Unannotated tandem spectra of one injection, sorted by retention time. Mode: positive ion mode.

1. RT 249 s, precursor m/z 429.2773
70.0661 100
229.1577 76
86.0976 18
173.1308 13
60.0455 3
72.0818 3
87.0563 2
201.1258 2

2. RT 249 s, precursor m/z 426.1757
148.0777 100
301.1590 32
273.0936 30
106.0667 19
273.1635 16
426.1738 10
120.0823 10
70.0662 9
136.0775 9
108.0824 8

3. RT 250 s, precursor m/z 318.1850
159.0939 100
301.1589 60
132.0826 58
144.0829 43
130.0670 26
170.0623 22
86.0976 16
318.1861 9
74.0247 7
142.0670 6

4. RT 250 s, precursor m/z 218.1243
81.0710 100
95.0868 69
123.0822 52
141.0931 30
201.0974 19
99.0817 11
67.0553 8
79.0552 7
93.0710 4
99.0453 3

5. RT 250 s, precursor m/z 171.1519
72.0454 100
171.1515 89
89.0722 78
83.0867 36
55.0553 24
111.0821 24
125.0980 16
107.0867 9
148.9788 8
93.0711 7

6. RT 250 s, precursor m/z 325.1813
164.0729 100
182.0839 73
136.0778 60
55.0553 10
83.0866 9
126.0929 6
165.0765 5
122.0618 3
257.2371 3
287.8064 3

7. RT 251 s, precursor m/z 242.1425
149.0982 100
107.0870 84
167.1089 63
81.0710 56
121.1029 47
131.0876 43
93.0711 41
76.0403 37
79.0553 33
109.0666 32

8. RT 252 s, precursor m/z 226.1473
109.1027 100
76.0403 36
67.0552 27
123.1185 26
81.0709 26
226.1459 16
180.1407 14
151.1138 12
69.0709 11
107.0869 7

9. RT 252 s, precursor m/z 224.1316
224.1310 100
93.0712 78
165.0568 42
121.0666 29
79.0553 25
91.0555 20
58.0661 13
126.0237 9
60.0818 8
119.0508 8

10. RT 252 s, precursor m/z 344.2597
86.0976 100
72.0817 58
185.1674 48
213.1626 34
245.1886 5
55.0552 4
199.1833 3
69.0706 3

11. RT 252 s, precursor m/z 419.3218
71.0865 100
149.0255 93
85.1023 61
57.0709 58
70.0661 16
263.1430 10
86.0975 9
127.1499 7
187.1468 6
72.0816 5

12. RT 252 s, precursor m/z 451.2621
72.0818 100
159.1150 44
187.1104 30
265.1581 29
120.0823 20
86.0974 14
114.0930 10
166.0886 8
87.0564 7
286.1798 6

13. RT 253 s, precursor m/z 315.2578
203.1305 100
139.1137 58
121.1028 53
259.1937 50
69.0709 36
81.0708 25
93.0711 25
95.0868 16
97.0660 16
97.1025 15

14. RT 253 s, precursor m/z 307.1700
164.0728 100
136.0776 64
138.0932 56
182.0836 24
152.0727 17
124.0774 15
289.1580 9
81.0710 8
307.1693 6
126.0928 6

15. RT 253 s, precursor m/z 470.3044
70.0661 100
229.1576 75
143.1198 24
86.0975 21
171.1148 10
300.1949 6
164.0732 3
197.1306 3
141.1042 3
242.1522 3

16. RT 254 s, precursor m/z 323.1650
164.0728 100
182.0837 78
136.0776 56
124.0775 24
81.0709 6
96.0819 5
305.1536 3
79.0556 2

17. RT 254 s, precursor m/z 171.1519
72.0454 100
171.1515 79
89.0722 73
83.0866 34
111.0820 24
55.0553 24
125.0977 15
130.9681 9
148.9790 8
69.0709 8

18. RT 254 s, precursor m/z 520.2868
86.0976 100
70.0662 83
263.1426 40
173.1310 28
201.1255 14
120.0825 10
150.0605 10
60.0453 9
320.1679 9
171.1159 8

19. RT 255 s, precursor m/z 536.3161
72.0818 100
282.1850 15
183.1153 14
120.0824 14
173.1310 13
166.0885 10
201.1260 9
55.0554 8
171.1151 7
128.1085 7

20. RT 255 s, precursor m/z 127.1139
57.0345 100
109.1027 38
127.1135 26
67.0552 9
81.0710 5
82.0661 2

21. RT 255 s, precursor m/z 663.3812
70.0661 100
86.0976 76
279.1375 51
157.1354 28
185.1311 13
157.0999 8
366.1710 7
385.2494 5
566.2465 5
201.1277 4

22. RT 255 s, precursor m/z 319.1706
319.1691 100
150.0934 90
124.0776 36
196.0990 28
195.0919 24
301.1586 21
178.0889 20
108.0822 12
96.0819 9
274.1464 9

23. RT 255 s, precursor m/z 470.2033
70.0661 100
229.1577 85
164.0728 79
182.0838 57
136.0776 50
84.0455 35
86.0976 34
143.1202 23
101.0725 22
171.1154 15

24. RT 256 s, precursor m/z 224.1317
224.1311 100
93.0712 73
165.0569 36
79.0553 26
121.0665 19
91.0555 17
58.0661 14
60.0817 11
119.0509 8
77.0396 7

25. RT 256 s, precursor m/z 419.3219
71.0865 100
149.0253 83
85.1023 55
57.0709 44
127.1498 6
81.0709 4
70.0660 4
121.0307 3

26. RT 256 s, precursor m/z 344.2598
86.0976 100
72.0817 58
185.1674 54
213.1626 27
55.0553 6
137.1610 5
293.9727 4
140.0112 4
315.6718 4
74.0205 3

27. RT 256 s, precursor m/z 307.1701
164.0728 100
136.0777 55
138.0933 47
182.0836 26
152.0725 16
124.0774 12
81.0710 10
289.1579 9
307.1682 6
170.0837 6

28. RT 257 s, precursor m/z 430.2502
216.1259 100
430.2486 57
159.0674 51
99.0454 43
81.0710 31
123.1185 31
115.0405 30
84.0819 28
102.0926 22
273.1263 8

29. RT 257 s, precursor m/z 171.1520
72.0454 100
171.1514 86
89.0722 79
55.0552 28
83.0867 23
111.0819 16
148.9789 10
125.0979 9
89.9411 9
93.0714 8

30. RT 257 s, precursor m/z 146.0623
118.0668 100
146.0621 24
91.0555 12
117.0590 3

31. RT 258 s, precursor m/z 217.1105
155.0724 100
111.0456 91
173.0833 77
217.1102 68
83.0502 45
55.0552 34
101.0612 22
89.0608 14
129.0563 10
127.0771 10

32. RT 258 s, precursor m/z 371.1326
166.0886 100
148.0777 23
291.1741 14
106.0666 12
273.1625 3
120.0828 2

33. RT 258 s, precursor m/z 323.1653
164.0728 100
182.0836 78
136.0776 57
124.0776 32
138.0929 6
96.0826 5
79.0553 4
218.1972 4
81.0710 4
175.0771 4

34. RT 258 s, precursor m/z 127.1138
57.0345 100
109.1027 41
127.1135 32
81.0710 8
67.0553 7
82.0662 4
109.0663 4
69.0710 3

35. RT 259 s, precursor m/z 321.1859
196.0995 100
321.1851 79
83.0866 36
126.0932 32
55.0553 31
108.0823 23
178.0888 22
150.0934 15
136.0773 13
132.0828 9

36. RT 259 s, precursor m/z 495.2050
148.0777 100
166.0886 35
301.1592 25
273.1636 13
319.1691 13
106.0666 9
194.0837 7
108.0824 7
124.0773 6
149.0856 6

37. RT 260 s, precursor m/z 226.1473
109.1027 100
76.0404 32
67.0552 25
123.1185 24
81.0710 24
226.1451 17
180.1408 14
69.0708 12
151.1135 11
158.0832 8

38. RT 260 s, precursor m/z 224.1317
224.1311 100
93.0712 75
165.0567 35
79.0553 27
121.0663 23
91.0554 21
58.0661 16
60.0818 10
119.0507 7
95.0504 6

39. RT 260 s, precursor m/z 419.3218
71.0865 100
149.0254 88
57.0709 51
85.1023 50
127.1499 8
121.0307 4

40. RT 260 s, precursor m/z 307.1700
164.0728 100
136.0776 53
138.0933 47
182.0837 25
124.0774 18
152.0727 14
289.1581 7
126.0930 5
166.0885 5
170.0836 5

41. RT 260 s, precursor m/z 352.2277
164.0728 100
138.0932 40
136.0776 40
182.0837 21
307.1690 20
124.0775 16
152.0726 15
289.1585 13
170.0833 5
166.0886 5

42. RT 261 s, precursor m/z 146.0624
118.0667 100
146.0620 28
91.0555 12
117.0589 3

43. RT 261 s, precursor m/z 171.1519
72.0454 100
89.0721 87
171.1514 79
83.0866 35
55.0552 22
89.9411 9
111.0819 9
148.9790 8
125.0977 7
107.0867 6

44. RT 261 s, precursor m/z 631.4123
72.0817 100
86.0976 99
185.1673 28
213.1630 16
164.0726 12
70.0662 11
270.1490 11
171.0789 10
383.2336 10
55.0552 9

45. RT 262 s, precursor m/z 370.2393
182.0836 100
164.0727 93
136.0776 46
166.0888 8
120.0826 6
83.0865 5
126.0931 4
181.9074 3
218.9737 3
135.8323 3

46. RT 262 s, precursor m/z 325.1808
164.0728 100
182.0836 73
136.0776 65
83.0866 7
126.0932 7
55.0552 6

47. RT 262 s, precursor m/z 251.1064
102.0563 100
146.0620 67
94.0664 60
130.0517 54
113.0248 41
174.0572 40
60.0454 36
158.0468 25
206.0837 20
88.0405 15

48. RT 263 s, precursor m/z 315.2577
203.1303 100
139.1136 61
121.1029 58
184.0894 44
159.0939 39
69.0708 36
259.1938 35
81.0710 28
93.0709 27
258.0906 22

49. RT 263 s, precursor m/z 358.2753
86.0975 100
199.1834 25
227.1780 16
245.1897 6
69.0709 3

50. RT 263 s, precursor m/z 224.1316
224.1310 100
93.0712 79
165.0569 39
79.0553 26
121.0664 24
91.0554 23
58.0662 16
60.0817 8
119.0508 7
155.9769 6

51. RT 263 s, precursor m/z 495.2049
148.0776 100
301.1582 38
273.1642 23
166.0885 21
106.0665 9
149.0859 8
120.0821 8
135.0703 8
319.1695 7
459.1825 6

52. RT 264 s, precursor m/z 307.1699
164.0728 100
136.0776 54
138.0932 47
124.0774 46
182.0836 30
166.0887 20
81.0709 13
184.0993 12
152.0726 12
289.1584 10

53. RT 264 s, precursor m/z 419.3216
71.0865 100
149.0254 81
85.1023 64
57.0709 56
127.1496 8
121.0301 6
70.0660 6
167.0353 4
242.2848 4
306.2905 4

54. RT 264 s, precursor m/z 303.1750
180.1043 100
124.0774 26
138.0931 11
120.0824 9
121.0903 8
96.0819 6
303.1736 4
257.1319 4
285.1273 4
81.0710 3

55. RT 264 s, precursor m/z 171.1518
72.0454 100
89.0721 90
171.1514 85
83.0866 30
55.0553 23
111.0820 12
100.1133 8
69.0709 7
148.9793 6
107.0871 6

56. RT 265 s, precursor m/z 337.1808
164.0728 100
182.0836 83
136.0776 56
124.0775 20
108.0820 5
79.0552 4
168.1037 4
337.1798 3
166.0890 3
98.0615 3

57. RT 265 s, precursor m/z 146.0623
118.0667 100
146.0621 24
91.0554 14
100.1134 3
123.9661 3
117.0591 2
72.0817 2

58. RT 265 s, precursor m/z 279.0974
149.0253 100
279.0968 71
120.0824 59
219.0600 18
201.0490 18
86.0976 10
173.0540 5
121.0300 5
57.0708 5
124.0887 4

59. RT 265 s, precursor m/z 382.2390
182.0837 100
164.0728 96
136.0775 43
124.0773 9
96.0817 3
142.9628 3
329.9474 2
313.8609 2

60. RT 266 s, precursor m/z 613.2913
126.0237 100
462.2732 90
480.2823 42
498.2943 27
70.0661 23
209.1351 22
227.1467 20
337.2573 20
157.1035 19
81.0709 17

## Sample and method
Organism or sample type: Mus musculus
MS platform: Q Exactive
Study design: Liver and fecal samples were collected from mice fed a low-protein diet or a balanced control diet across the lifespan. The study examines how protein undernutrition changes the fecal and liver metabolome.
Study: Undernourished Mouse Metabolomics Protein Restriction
